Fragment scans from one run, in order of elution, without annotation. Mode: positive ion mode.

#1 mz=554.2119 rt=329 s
166.1215 24
207.1388 20
208.0878 18
244.1322 20
247.0882 20
252.1051 19
270.0677 19
279.1976 18
293.0630 18
293.1472 30
294.1403 23
307.1267 100
308.1318 33
323.1165 19
325.1332 20
340.8572 25
354.8766 20
360.1964 21
365.2020 26
373.0845 19
384.1686 21
387.1617 19
393.2044 29
394.2027 32
395.3002 19
400.2128 25
403.1757 24
419.8918 21
424.2344 24
430.1233 21
479.1917 25
493.2969 24
499.3519 24
551.3621 21
552.2922 19
552.3530 20

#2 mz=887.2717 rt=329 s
176.0595 4
201.0250 3
212.9753 3
254.0871 14
256.0846 7
279.9861 3
334.8412 4
417.0889 4
453.0760 3
453.1760 3
453.3132 4
454.1857 100
455.1891 32
456.1844 64
457.1792 29
458.1777 6
458.7177 3
459.1722 6
463.2332 3
473.4466 3
482.9709 4
517.9967 3
538.9769 4
554.3047 3
620.2354 3
638.9466 3
643.0319 4
653.0659 3
664.2847 4
767.7993 4
792.8039 3
821.0630 4
828.5315 5
863.1866 4

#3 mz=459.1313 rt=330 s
182.0337 7
196.1240 7
213.1322 7
242.1744 8
254.0907 6
255.9295 5
256.0873 6
259.1929 5
264.1882 6
279.0945 6
297.2298 5
302.2037 6
312.6624 5
324.0543 6
372.8808 5
397.0704 5
398.1615 6
412.3361 8
420.1380 6
427.2190 8
456.1848 100
456.7681 6
457.1870 45
457.2657 5
457.4402 6

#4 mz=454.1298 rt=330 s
155.1064 14
161.1358 13
165.0795 14
168.1151 19
188.0968 13
209.0765 14
209.1053 17
214.1765 14
236.9487 13
254.0888 100
255.0920 17
256.0888 45
269.1825 14
277.0775 14
311.1306 17
325.0869 15
331.2178 14
351.1238 13
353.1362 19
363.0382 13
364.1802 13
373.1579 13
381.4245 16
397.3445 14
399.1670 13
406.2101 13
413.2580 14
413.3229 18
413.9339 13
415.9645 17
417.6706 13
436.2627 16
440.2513 15
451.1599 16
451.2656 13
454.1231 15

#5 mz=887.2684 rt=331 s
254.0899 9
255.0909 3
256.0896 5
454.1880 100
455.1920 24
456.1843 96
457.1873 16
458.1850 10
459.1844 4

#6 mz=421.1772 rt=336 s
132.9923 72
141.0925 90
148.0224 62
177.1142 82
181.9528 80
197.1253 61
220.9314 74
242.9146 64
279.2303 64
288.9224 93
289.1347 61
317.2061 64
319.0017 64
319.2043 72
321.1430 69
335.1938 57
346.8964 77
361.0458 95
363.1812 57
373.2990 79
390.8654 67
398.1925 100
401.2237 59
404.9307 61
418.2185 59
419.3278 87

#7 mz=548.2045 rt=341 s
140.1161 38
161.1357 32
178.0559 34
180.0954 27
184.1283 30
209.9519 36
214.9283 31
226.9493 32
272.9266 34
342.1774 27
346.3157 44
359.2192 34
361.1866 33
361.6595 32
362.1970 51
384.1805 34
391.1773 38
398.1657 35
403.2518 32
413.0194 35
441.1324 40
453.2033 28
501.2793 29
503.3038 31
511.7351 30
516.2516 100
517.2521 39
518.2502 31
518.7626 30
526.9818 31
527.3402 30
527.4819 30
530.2639 32
546.1759 60
546.2723 45
546.6445 37

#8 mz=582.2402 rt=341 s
140.0714 24
166.0831 28
181.1035 30
196.0545 22
196.1353 50
221.1331 25
249.1184 22
249.1600 27
251.1268 24
251.2341 26
263.1319 22
267.1317 38
293.2062 30
298.1053 25
310.1766 30
347.1419 22
349.1723 100
350.1738 28
351.1749 46
363.1923 23
364.2105 43
369.1725 67
370.1760 61
387.1889 69
389.2318 22
392.2129 22
395.2094 25
410.2904 25
462.2528 33
463.2676 22
469.2305 33
483.2487 28
500.3042 34
560.5011 22
562.3578 22
580.3067 34

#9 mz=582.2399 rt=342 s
131.0471 21
150.9711 20
154.0820 18
196.1326 24
204.0946 16
239.0572 16
251.1166 35
263.1337 18
264.1300 15
267.1367 15
295.2060 15
322.1659 17
334.2153 15
349.1706 100
350.1734 37
369.1771 39
384.1874 18
387.1904 26
388.1894 24
410.2257 15
411.8271 15
441.1781 16
441.2659 15
443.2367 16
462.2528 28
469.2279 61
470.2402 30
510.2421 18
516.1327 17
530.7311 16
532.9657 17
538.7368 16
554.8483 19
555.3265 15
577.3337 16
580.2105 15

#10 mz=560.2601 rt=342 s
112.1317 19
129.0956 22
140.1467 22
146.0611 20
155.1186 20
161.1458 21
168.1352 62
172.1348 56
186.1467 57
196.1305 77
200.1317 19
202.1182 21
210.1515 22
214.1435 100
214.9165 19
215.1499 38
218.1443 38
219.1403 19
221.1285 22
232.1565 23
235.9480 24
256.1491 19
268.9636 25
271.2038 19
295.1991 19
313.2093 22
317.2048 21
363.1744 19
423.9599 20
433.2657 60
446.8507 19
472.1098 22
494.2621 20
532.3387 52
552.2034 19
558.4254 22

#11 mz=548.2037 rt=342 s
132.9949 40
133.0982 100
141.0408 37
149.0945 41
166.1189 39
169.0734 38
178.0823 55
245.0813 35
274.1111 40
280.0560 48
319.1487 38
331.1451 53
351.1495 40
360.1934 41
372.8194 45
382.1823 30
398.1536 39
400.1531 43
410.8546 36
422.0570 38
449.2935 36
465.0936 44
466.2056 46
467.3233 43
472.2588 35
488.2280 39
489.4201 36
509.3117 35
510.2910 40
516.2524 96
517.2319 27
518.2409 89
518.3229 36
546.2524 27
546.3884 36

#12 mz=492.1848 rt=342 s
107.0683 41
122.0221 44
181.0873 34
185.1150 39
220.9377 44
285.0863 34
290.1308 41
314.2264 38
337.1535 37
353.0461 36
360.1721 56
418.1949 43
420.2033 49
424.2426 38
442.1817 39
460.1891 39
461.1799 34
463.1432 47
464.2444 38
471.7511 44
484.5871 26
490.2633 100

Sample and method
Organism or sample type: Cyanobacteria
MS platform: maXis
Preparation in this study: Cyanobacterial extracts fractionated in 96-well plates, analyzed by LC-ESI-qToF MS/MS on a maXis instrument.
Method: LC-ESI-qToF MS/MS, maXis
Study: Cyanobacteria
